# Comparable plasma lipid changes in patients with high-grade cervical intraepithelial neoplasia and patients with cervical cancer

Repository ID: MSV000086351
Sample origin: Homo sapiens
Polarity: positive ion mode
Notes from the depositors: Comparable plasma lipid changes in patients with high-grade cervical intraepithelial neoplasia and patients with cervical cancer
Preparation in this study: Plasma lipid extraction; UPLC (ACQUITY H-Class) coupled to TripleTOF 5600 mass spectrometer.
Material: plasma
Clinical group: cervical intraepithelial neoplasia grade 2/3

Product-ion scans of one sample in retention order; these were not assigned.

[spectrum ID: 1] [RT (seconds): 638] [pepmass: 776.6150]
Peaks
387.2983 [112]
635.5370 [174]
761.5787 [112]
776.6091 [999]
776.6209 [819]

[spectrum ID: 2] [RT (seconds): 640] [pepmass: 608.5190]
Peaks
311.2534 [211]
337.2704 [160]
573.4632 [263]
573.4869 [474]
573.4970 [314]
591.4910 [211]
591.5116 [211]
608.5110 [422]
608.5214 [999]

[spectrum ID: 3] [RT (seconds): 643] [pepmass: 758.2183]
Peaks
700.5161 [487]
734.5837 [487]
758.2181 [999]

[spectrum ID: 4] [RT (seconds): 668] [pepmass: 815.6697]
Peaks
757.5982 [903]
757.6099 [999]
757.6254 [857]
757.6410 [710]
757.6487 [472]
811.5873 [472]
811.5953 [944]
811.6074 [752]
815.6577 [821]
815.6658 [665]

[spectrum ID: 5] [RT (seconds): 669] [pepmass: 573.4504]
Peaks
58.8910 [70]
58.8964 [70]
59.0603 [287]
60.0109 [70]
197.1516 [70]
222.1520 [70]
393.3133 [70]
425.0892 [70]
513.3194 [70]
573.4492 [999]

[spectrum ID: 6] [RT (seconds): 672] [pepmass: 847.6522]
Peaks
788.6122 [96]
789.5885 [387]
789.6004 [462]
789.6084 [338]
789.6203 [460]
789.6322 [145]
847.6454 [551]
847.6578 [999]

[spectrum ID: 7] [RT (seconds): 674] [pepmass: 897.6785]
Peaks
810.5656 [268]
810.5777 [999]
810.5858 [540]
810.5938 [503]
810.6019 [388]
839.6024 [306]
839.6107 [343]
839.6188 [459]
897.6674 [861]
897.6886 [500]

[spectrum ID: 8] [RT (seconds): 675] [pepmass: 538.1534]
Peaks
176.1132 [44]
281.0453 [88]
283.0527 [88]
505.0971 [225]
505.1034 [137]
521.1309 [225]
538.1460 [455]
538.1525 [774]
538.1591 [999]

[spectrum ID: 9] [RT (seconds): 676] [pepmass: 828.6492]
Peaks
770.5726 [160]
770.5843 [474]
770.5922 [422]
770.6000 [896]
770.6196 [366]
810.5898 [422]
810.6058 [366]
810.6219 [366]
828.6420 [577]
828.6583 [999]

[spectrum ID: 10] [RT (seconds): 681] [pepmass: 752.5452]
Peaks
313.1578 [32]
363.2722 [32]
363.3233 [32]
389.2969 [32]
390.2704 [63]
611.5394 [130]
611.5569 [231]
752.5356 [734]
752.5433 [731]
752.5550 [999]

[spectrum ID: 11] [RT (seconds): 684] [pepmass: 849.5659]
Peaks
546.3613 [92]
547.3525 [92]
791.6111 [92]
791.6310 [189]
808.5679 [235]
809.6088 [92]
849.5598 [999]
849.5722 [755]

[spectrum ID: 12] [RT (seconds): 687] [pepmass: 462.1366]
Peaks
341.0093 [237]
341.0172 [144]
429.0808 [191]
429.0896 [330]
429.1042 [144]
445.1049 [428]
445.1109 [855]
445.1169 [808]
445.1317 [571]
462.1363 [999]

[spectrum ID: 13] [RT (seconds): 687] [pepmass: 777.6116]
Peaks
719.5723 [45]
777.6049 [952]
777.6167 [999]

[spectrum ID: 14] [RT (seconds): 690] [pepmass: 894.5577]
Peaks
836.5934 [148]
836.6261 [206]
891.9042 [61]
894.5477 [999]
894.5561 [851]
894.5645 [817]

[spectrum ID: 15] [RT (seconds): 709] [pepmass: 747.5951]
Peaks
747.5413 [329]
747.5491 [361]
747.5568 [297]
747.5645 [664]
747.5723 [831]
747.5838 [799]
747.5954 [999]
747.6070 [599]
747.6186 [561]
747.6379 [297]

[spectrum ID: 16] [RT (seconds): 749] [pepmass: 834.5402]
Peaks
327.2086 [164]
834.5380 [999]
834.5503 [835]

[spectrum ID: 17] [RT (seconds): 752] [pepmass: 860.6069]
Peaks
677.5344 [32]
838.6342 [49]
843.6744 [32]
860.6008 [999]
860.6133 [808]

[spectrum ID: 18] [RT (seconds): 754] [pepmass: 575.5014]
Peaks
59.0601 [51]
280.1695 [51]
387.2898 [51]
471.2871 [51]
485.4025 [51]
487.9459 [51]
497.2278 [51]
515.0690 [51]
515.1395 [51]
575.4983 [999]

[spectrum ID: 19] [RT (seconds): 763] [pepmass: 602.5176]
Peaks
60.0599 [54]
559.0062 [54]
561.6015 [54]
602.5168 [999]
602.5237 [668]

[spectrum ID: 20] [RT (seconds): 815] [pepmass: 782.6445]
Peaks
602.5690 [140]
764.6189 [287]
764.6306 [426]
782.6368 [999]

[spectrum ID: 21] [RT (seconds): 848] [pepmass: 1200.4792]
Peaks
839.6968 [199]
1200.4641 [999]
1200.4789 [743]
1200.4886 [743]

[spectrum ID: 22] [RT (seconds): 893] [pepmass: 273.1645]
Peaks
59.0631 [89]
215.0077 [138]
273.1658 [999]

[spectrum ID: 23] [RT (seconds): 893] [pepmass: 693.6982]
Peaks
59.0620 [109]
303.1525 [109]
693.6957 [722]
693.7031 [999]

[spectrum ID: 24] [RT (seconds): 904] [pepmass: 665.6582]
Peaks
647.6174 [199]
647.6317 [500]
647.6425 [999]
647.6497 [747]
647.6641 [752]
647.6713 [500]
665.6506 [912]
665.6579 [965]

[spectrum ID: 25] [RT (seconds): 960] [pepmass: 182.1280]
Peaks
121.9570 [378]
121.9633 [378]
139.9649 [999]
139.9682 [865]
139.9716 [622]
140.9931 [378]
163.9590 [378]
163.9645 [622]
163.9699 [743]
182.1242 [500]

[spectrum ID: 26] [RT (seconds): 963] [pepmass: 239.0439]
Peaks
133.0831 [177]
137.9979 [285]
161.9986 [212]
179.0183 [354]
179.0239 [885]
179.0277 [639]
180.9935 [354]
239.0454 [999]

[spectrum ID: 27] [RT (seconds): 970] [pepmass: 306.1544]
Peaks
59.0623 [44]
80.9510 [44]
150.1289 [44]
175.0853 [44]
182.0842 [44]
199.1524 [44]
201.1693 [44]
203.1420 [44]
306.1520 [497]
306.1570 [999]

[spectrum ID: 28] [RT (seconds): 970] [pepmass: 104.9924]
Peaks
62.9808 [49]
63.0369 [49]
63.0627 [49]
64.0222 [49]
77.0357 [49]
77.0431 [98]
88.0231 [49]
103.0506 [98]
104.9916 [999]

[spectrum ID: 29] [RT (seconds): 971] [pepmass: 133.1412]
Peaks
58.0730 [30]
59.0775 [30]
86.1000 [60]
87.0966 [60]
87.1019 [124]
87.1058 [124]
88.0247 [60]
91.0959 [60]
116.1411 [60]
133.1401 [999]

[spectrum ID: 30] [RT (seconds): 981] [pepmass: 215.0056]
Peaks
59.0622 [314]
127.1110 [160]
156.9545 [160]
157.0288 [103]
173.0868 [103]
215.0042 [999]
215.0083 [525]

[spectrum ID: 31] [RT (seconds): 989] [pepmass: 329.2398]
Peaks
174.9899 [331]
176.9823 [145]
176.9917 [191]
250.9959 [285]
252.9943 [285]
329.2437 [999]

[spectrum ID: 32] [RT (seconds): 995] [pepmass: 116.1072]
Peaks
72.0818 [60]
74.0990 [999]

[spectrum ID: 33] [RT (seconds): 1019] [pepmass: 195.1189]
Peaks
62.9822 [51]
89.0658 [160]
133.0816 [160]
177.0916 [211]
177.1104 [103]
195.1158 [474]
195.1217 [999]

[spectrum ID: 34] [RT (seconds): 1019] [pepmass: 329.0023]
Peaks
98.9827 [211]
174.9902 [211]
174.9939 [371]
176.9920 [160]
250.9941 [263]
251.0030 [263]
252.9925 [211]
252.9992 [422]
329.0009 [999]
329.0060 [633]

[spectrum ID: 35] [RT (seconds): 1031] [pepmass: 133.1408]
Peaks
72.0844 [54]
86.0945 [54]
86.1011 [84]
87.0964 [54]
87.1016 [193]
87.1043 [84]
88.0192 [54]
88.0258 [54]
133.1399 [999]
133.1448 [500]

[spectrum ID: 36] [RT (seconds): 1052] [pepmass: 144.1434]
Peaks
60.0469 [333]
60.0513 [333]
85.0909 [162]
102.0864 [252]
102.0921 [252]
102.0993 [252]
102.1264 [162]
102.1335 [162]
144.1395 [999]

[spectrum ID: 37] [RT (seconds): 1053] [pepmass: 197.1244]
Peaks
113.0361 [141]
155.0786 [172]
155.0821 [242]
155.0909 [172]
197.1219 [515]
197.1258 [999]

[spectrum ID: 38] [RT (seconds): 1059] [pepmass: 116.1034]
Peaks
72.0797 [39]
74.0981 [999]

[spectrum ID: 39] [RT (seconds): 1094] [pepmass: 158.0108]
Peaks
57.9395 [42]
98.9712 [174]
98.9769 [565]
98.9811 [391]
158.0076 [259]
158.0130 [999]

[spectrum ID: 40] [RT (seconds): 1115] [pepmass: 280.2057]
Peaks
149.0175 [333]
149.0227 [731]
149.0261 [999]
150.0178 [202]
150.0230 [601]
150.0265 [868]
205.0835 [333]
206.0822 [398]
206.0863 [535]

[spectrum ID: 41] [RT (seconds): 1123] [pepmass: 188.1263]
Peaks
146.1017 [70]
146.9106 [280]
146.9174 [999]
146.9962 [70]
170.9630 [70]
171.0961 [70]
188.1255 [579]

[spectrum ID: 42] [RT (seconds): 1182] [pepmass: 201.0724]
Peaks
98.9724 [518]
142.0298 [629]
142.0331 [999]
142.0921 [259]
159.0765 [259]
159.1068 [259]
160.0009 [370]
160.0331 [518]
201.0726 [629]
